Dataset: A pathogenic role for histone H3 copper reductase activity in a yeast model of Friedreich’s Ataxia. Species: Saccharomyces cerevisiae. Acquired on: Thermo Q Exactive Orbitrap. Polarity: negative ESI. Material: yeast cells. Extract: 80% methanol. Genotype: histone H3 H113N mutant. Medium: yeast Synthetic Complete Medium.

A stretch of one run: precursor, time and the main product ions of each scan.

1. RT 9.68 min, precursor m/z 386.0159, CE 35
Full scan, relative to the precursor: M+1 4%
strong (>30%): 78.9577 158.9245
medium (5-30%): 288.1310 256.9619 96.9683 172.1201 173.1035 368.0058 115.0026

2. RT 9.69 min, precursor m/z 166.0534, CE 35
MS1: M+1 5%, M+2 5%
strong (>30%): 96.9683 78.9578
medium (5-30%): 81.9518

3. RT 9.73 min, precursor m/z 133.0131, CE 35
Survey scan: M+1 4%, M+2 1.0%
strong (>30%): 115.0025 133.0131 71.0126
medium (5-30%): 72.9918 89.0231

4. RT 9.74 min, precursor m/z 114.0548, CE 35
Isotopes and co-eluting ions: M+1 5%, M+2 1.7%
strong (>30%): 114.0549
medium (5-30%): 71.0126
weak (<5%): 66.0335 68.9944 86.0236 97.0392 70.0285 69.9978 112.0394 68.0493

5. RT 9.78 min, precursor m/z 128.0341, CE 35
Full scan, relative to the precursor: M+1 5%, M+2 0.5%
strong (>30%): 128.0341
weak (<5%): 82.0285 84.0441 59.9660

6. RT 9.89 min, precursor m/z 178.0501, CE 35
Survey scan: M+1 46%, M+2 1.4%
strong (>30%): 87.0075 135.0550 161.0446 109.0396 71.0126
medium (5-30%): 99.0076 117.0185 163.0393 85.0282 101.0234 125.0231 89.0231 59.0126 119.0491 135.0637 95.0240 97.0283 136.0866 141.0182 75.0075 78.9578 108.9325 72.0079
weak (<5%): 161.0085 129.0185 100.9870 143.0447 93.0329 74.0234

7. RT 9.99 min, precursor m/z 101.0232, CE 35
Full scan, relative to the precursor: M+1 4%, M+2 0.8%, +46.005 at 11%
strong (>30%): 74.0234 72.0078 60.0078
medium (5-30%): 59.0126 59.0238
weak (<5%): 57.0333

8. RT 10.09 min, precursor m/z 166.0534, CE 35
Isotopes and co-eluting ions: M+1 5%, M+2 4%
strong (>30%): 96.9684 78.9578
medium (5-30%): 81.9519 96.9590 100.0393 124.0760 125.0712
weak (<5%): 109.0398 154.0093 67.0859

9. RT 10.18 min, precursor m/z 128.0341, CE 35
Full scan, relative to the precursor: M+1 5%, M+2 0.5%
strong (>30%): 128.0341
weak (<5%): 82.0285 84.0443

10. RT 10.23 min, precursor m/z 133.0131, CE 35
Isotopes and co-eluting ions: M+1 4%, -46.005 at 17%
strong (>30%): 115.0026 133.0131 71.0126
medium (5-30%): 72.9918 89.0233 103.0211
weak (<5%): 116.0058

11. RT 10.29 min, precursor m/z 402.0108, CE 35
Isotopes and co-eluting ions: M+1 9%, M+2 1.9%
strong (>30%): 78.9578 158.9244
medium (5-30%): 110.0348 272.9570 384.0005

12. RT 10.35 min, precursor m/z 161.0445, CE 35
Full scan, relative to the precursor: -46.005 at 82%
strong (>30%): 147.0441
medium (5-30%): 72.0079 120.0444 96.9650
weak (<5%): 92.0493

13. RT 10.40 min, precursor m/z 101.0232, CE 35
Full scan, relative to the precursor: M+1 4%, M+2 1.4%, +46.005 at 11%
strong (>30%): 74.0235 72.0078 60.0078
medium (5-30%): 59.0126 59.0239 57.0333

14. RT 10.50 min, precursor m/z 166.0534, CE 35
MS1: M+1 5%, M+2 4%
strong (>30%): 150.9697 71.0126
medium (5-30%): 78.9577 80.9639 81.9520 87.0074 96.9684 96.9589
weak (<5%): 98.0236

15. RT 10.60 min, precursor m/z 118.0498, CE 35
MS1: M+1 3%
strong (>30%): 74.0235 72.0078 118.0498

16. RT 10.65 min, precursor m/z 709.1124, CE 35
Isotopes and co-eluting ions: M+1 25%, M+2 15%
strong (>30%): 96.9588 306.0764 143.0450 272.0887 128.0341
medium (5-30%): 254.0780 160.0064 210.0878 179.0453 304.0607 288.0657 177.0329
weak (<5%): 74.0234 197.0559 146.0447

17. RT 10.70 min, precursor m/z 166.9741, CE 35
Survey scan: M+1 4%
strong (>30%): 78.9578
weak (<5%): 68.9944

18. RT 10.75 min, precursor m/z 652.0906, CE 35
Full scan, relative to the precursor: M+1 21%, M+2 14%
strong (>30%): 128.0341 96.9588 171.0765 143.0450 272.0887
medium (5-30%): 249.0548 304.0608 254.0780 179.0453 210.0881 120.0113 86.0235 197.0560 153.0659 231.0441 175.0174 215.0671 160.0064 169.0608 127.0865 74.0235
weak (<5%): 105.9955 306.0760

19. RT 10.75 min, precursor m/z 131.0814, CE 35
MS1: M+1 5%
strong (>30%): 131.0814
medium (5-30%): 88.0392
weak (<5%): 115.0025 114.0186 71.0125 113.0345 87.0439 113.0709 83.0600 70.0285 75.0075 72.0079

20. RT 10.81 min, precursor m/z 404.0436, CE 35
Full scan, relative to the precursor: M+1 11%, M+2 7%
strong (>30%): 96.9588

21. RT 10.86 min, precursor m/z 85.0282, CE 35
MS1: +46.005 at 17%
strong (>30%): 59.0126 80.9419 78.9199 62.9135

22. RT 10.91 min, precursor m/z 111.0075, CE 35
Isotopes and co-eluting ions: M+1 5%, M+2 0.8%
strong (>30%): 68.9944
medium (5-30%): 57.0333 85.0282

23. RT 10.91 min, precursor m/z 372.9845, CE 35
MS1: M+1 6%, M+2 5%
strong (>30%): 96.9588 96.9683
medium (5-30%): 275.0174 78.9578 177.0397 257.0064

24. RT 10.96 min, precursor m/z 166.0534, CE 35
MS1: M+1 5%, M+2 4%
strong (>30%): 126.9876
medium (5-30%): 78.9577 81.9519 96.9684 125.0083 143.0184 89.9795
weak (<5%): 119.8496 109.0400 68.9942 124.0759

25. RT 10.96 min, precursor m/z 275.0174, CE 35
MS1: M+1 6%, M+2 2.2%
strong (>30%): 96.9684 78.9577
medium (5-30%): 177.0395 129.0182 275.0178
weak (<5%): 195.0499

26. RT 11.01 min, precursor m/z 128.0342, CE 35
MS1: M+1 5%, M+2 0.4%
strong (>30%): 128.0341
medium (5-30%): 85.0283
weak (<5%): 82.0286 84.0443

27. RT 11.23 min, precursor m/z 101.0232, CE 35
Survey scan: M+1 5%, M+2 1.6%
strong (>30%): 72.0078 74.0235 60.0078 59.0126
medium (5-30%): 59.0238 57.0332
weak (<5%): 59.0488

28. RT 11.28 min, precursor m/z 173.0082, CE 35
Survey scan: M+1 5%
strong (>30%): 78.9578 115.0389
medium (5-30%): 113.0602 112.9849 85.0648 156.9268 157.0317 68.9946 157.0497 157.0137 132.0858

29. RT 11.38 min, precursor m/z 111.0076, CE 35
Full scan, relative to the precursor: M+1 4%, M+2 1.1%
strong (>30%): 68.9945
medium (5-30%): 57.0333 85.0283

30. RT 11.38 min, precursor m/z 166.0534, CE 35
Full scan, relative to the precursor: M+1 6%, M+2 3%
strong (>30%): 78.9578 96.9684 81.9519
medium (5-30%): 126.9878 100.0393 81.9604 124.0764

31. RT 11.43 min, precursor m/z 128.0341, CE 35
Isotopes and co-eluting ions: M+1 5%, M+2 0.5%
strong (>30%): 128.0341
weak (<5%): 82.0285 84.0441 85.0283

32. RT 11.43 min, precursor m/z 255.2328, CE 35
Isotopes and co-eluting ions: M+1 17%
strong (>30%): 255.2328
weak (<5%): 151.9831 236.9032 156.9355 78.9578 121.0396 168.9983 168.0474

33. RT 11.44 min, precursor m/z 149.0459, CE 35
strong (>30%): 149.0461
medium (5-30%): 121.0398 123.9526

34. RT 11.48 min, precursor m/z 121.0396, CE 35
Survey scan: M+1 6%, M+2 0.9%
strong (>30%): 121.0395
medium (5-30%): 94.9917 94.0285 93.0334 71.0123
weak (<5%): 109.8588

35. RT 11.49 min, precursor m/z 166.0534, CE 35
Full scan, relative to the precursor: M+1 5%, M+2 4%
strong (>30%): 166.0534 79.9560
medium (5-30%): 68.9945
weak (<5%): 80.9639

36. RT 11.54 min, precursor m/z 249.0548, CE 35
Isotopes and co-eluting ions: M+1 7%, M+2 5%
strong (>30%): 128.0341 171.0766
medium (5-30%): 127.0865 86.0235 120.0115 153.0660 127.0504
weak (<5%): 84.0444

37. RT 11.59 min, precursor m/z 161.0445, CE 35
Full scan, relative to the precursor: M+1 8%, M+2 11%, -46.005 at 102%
strong (>30%): 147.0440
medium (5-30%): 72.0078 96.9650 120.0446 88.0107 119.0495 101.0227 87.0073
weak (<5%): 101.0425

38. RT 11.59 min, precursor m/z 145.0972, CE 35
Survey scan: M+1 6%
strong (>30%): 145.0972
medium (5-30%): 102.0548 128.0341
weak (<5%): 127.0497 97.0758 99.0914

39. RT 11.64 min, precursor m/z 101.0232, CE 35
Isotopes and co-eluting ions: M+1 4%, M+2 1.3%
strong (>30%): 74.0235 72.0078
medium (5-30%): 59.0126 60.0078 57.0333 59.0238

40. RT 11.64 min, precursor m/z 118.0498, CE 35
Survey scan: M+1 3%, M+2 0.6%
strong (>30%): 74.0235 72.0078 118.0498
